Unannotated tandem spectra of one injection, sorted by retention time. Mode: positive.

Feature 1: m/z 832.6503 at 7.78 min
# large (> 20 %)
774.6333 832.6578
# medium (5–20 %)
184.0735 612.6029
# small (≤ 5 %)
630.6157 803.1205

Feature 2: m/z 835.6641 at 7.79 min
# large (> 20 %)
776.5894 835.6614
# medium (5–20 %)
652.5975
# small (≤ 5 %)
832.9825

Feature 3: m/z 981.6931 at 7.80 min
# large (> 20 %)
787.6660 981.6910
# medium (5–20 %)
184.0732

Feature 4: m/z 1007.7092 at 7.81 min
# large (> 20 %)
813.6802 1007.7087
# medium (5–20 %)
184.0735

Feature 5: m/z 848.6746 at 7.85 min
# large (> 20 %)
184.0738 790.6312
# small (≤ 5 %)
789.5699 789.6703

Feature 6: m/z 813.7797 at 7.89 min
# large (> 20 %)
184.0742 795.6718
# medium (5–20 %)
125.0007 184.9639 811.0751
# small (≤ 5 %)
86.0984 184.8508 185.0697 185.1693

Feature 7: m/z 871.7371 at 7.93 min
# large (> 20 %)
813.6793
# medium (5–20 %)
184.0737 871.7324

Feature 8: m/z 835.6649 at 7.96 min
# large (> 20 %)
776.5908 835.6626
# medium (5–20 %)
652.5984
# small (≤ 5 %)
832.9839

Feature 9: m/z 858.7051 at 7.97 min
# large (> 20 %)
800.6526
# medium (5–20 %)
184.0740
# small (≤ 5 %)
652.6041 776.5841

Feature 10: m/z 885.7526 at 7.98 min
# large (> 20 %)
827.6918
# medium (5–20 %)
184.0737 825.6730
# small (≤ 5 %)
826.6609

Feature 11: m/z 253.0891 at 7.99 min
# large (> 20 %)
59.0633 116.9689 195.0367
# medium (5–20 %)
134.9794 253.0889
# small (≤ 5 %)
88.9380 114.9530 152.9877

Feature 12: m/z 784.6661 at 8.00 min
# large (> 20 %)
184.0725 264.2676 604.6006 766.6523
# medium (5–20 %)
586.5912 643.5908
# small (≤ 5 %)
236.2372 282.2800 574.5851 588.6009 622.5997 725.5071

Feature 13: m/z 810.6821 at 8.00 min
# large (> 20 %)
184.0734 264.2682 630.6147 792.6683
# medium (5–20 %)
612.6080 627.5834 648.6303 751.5670
# small (≤ 5 %)
282.2796 616.5554 751.5243

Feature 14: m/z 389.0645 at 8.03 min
# large (> 20 %)
116.9683 195.0368 371.0550
# medium (5–20 %)
389.0641
# small (≤ 5 %)
134.9789

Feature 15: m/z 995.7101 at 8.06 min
# large (> 20 %)
801.6826 995.7081
# medium (5–20 %)
184.0738

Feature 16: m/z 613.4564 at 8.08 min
# large (> 20 %)
313.2752 314.2784 339.2905 340.2944 578.5201
# medium (5–20 %)
577.5176 596.5331

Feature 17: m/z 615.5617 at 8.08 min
# large (> 20 %)
580.5282 615.5659
# medium (5–20 %)
313.2761 314.2776 315.2809 316.2833 339.2897 340.2936 341.2970 342.3013 578.5270 598.5366
# small (≤ 5 %)
579.5344

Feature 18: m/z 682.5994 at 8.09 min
# large (> 20 %)
665.4598 682.6035
# medium (5–20 %)
88.0783 339.2885 603.5306 664.6229
# small (≤ 5 %)
59.0631 496.2731 552.3364 603.5037 609.3852 646.6227 665.4165 680.3795

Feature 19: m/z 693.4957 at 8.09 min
# large (> 20 %)
321.2138 576.5690 633.4734
# medium (5–20 %)
236.2357 295.1914 321.2334 339.2190 377.2253 377.2498 427.0083 558.5632 594.5765
# small (≤ 5 %)
369.2156 635.5311

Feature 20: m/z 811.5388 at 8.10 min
# large (> 20 %)
184.0743 217.0184 617.5119 793.6683 811.5319
# medium (5–20 %)
262.2523 613.6121 631.6183
# small (≤ 5 %)
263.2563 628.5984 649.6385 752.5511 752.5877 801.6812

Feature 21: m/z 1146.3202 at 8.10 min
# large (> 20 %)
1146.3219
# medium (5–20 %)
355.0714 371.1032 429.0880 445.1201 1111.2875
# small (≤ 5 %)
281.0507 341.0191 503.1102 519.1342 640.6005 764.5798 823.6517 1111.3383

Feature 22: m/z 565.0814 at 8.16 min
# large (> 20 %)
195.0351 371.0548
# medium (5–20 %)
329.0066 565.0786
# small (≤ 5 %)
116.9679 268.9487 310.9954 353.0416

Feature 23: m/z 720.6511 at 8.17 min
# large (> 20 %)
100.1133 579.5294 720.6461
# medium (5–20 %)
603.5891 621.5975 660.4869
# small (≤ 5 %)
83.0871 184.0732 262.2542 263.2525 321.2128 322.2106 369.3560 602.5803

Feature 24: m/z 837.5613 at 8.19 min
# large (> 20 %)
643.5235 654.6110 778.6033 837.5599
# medium (5–20 %)
217.0172

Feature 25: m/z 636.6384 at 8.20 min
# large (> 20 %)
264.2668 339.2895 601.5188 618.6171 636.6376
# medium (5–20 %)
59.0638 337.2740 430.3839 600.6196 619.5245
# small (≤ 5 %)
282.2847 337.2929 442.3002 578.5648

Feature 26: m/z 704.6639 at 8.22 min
# large (> 20 %)
704.6650
# medium (5–20 %)
59.0635 184.0744
# small (≤ 5 %)
185.0786 262.2479 369.3493 370.3574 627.0046 628.5983 628.6281 646.5955

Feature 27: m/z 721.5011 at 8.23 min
# large (> 20 %)
721.5065
# medium (5–20 %)
580.5322
# small (≤ 5 %)
59.0630 100.1144 184.0670 184.0721 369.3462 579.5289 604.5930 622.6213

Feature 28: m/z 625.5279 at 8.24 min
# large (> 20 %)
625.5280
# medium (5–20 %)
59.0633 195.0361 221.0836 222.0852 237.0823 295.1005 296.0963
# small (≤ 5 %)
207.0371 208.0318 369.1303 370.1256 431.1254 543.3186

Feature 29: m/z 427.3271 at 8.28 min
# large (> 20 %)
418.3242 427.3264
# medium (5–20 %)
162.9472 264.2678
# small (≤ 5 %)
118.9227 136.9314 184.0735 222.0216 232.9907 240.0370 295.2005 324.3218 376.3783 406.3295

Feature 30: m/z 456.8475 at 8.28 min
# large (> 20 %)
314.9994 396.9877 427.3258
# medium (5–20 %)
162.9518 264.2773 293.0089 295.2082 314.9785 418.3215 418.3434 426.8264 427.8319 456.8462
# small (≤ 5 %)
426.3067

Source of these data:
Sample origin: Homo sapiens
Material: fasted plasma
Clinical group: healthy control
Method: positive mode QTOF
Dataset: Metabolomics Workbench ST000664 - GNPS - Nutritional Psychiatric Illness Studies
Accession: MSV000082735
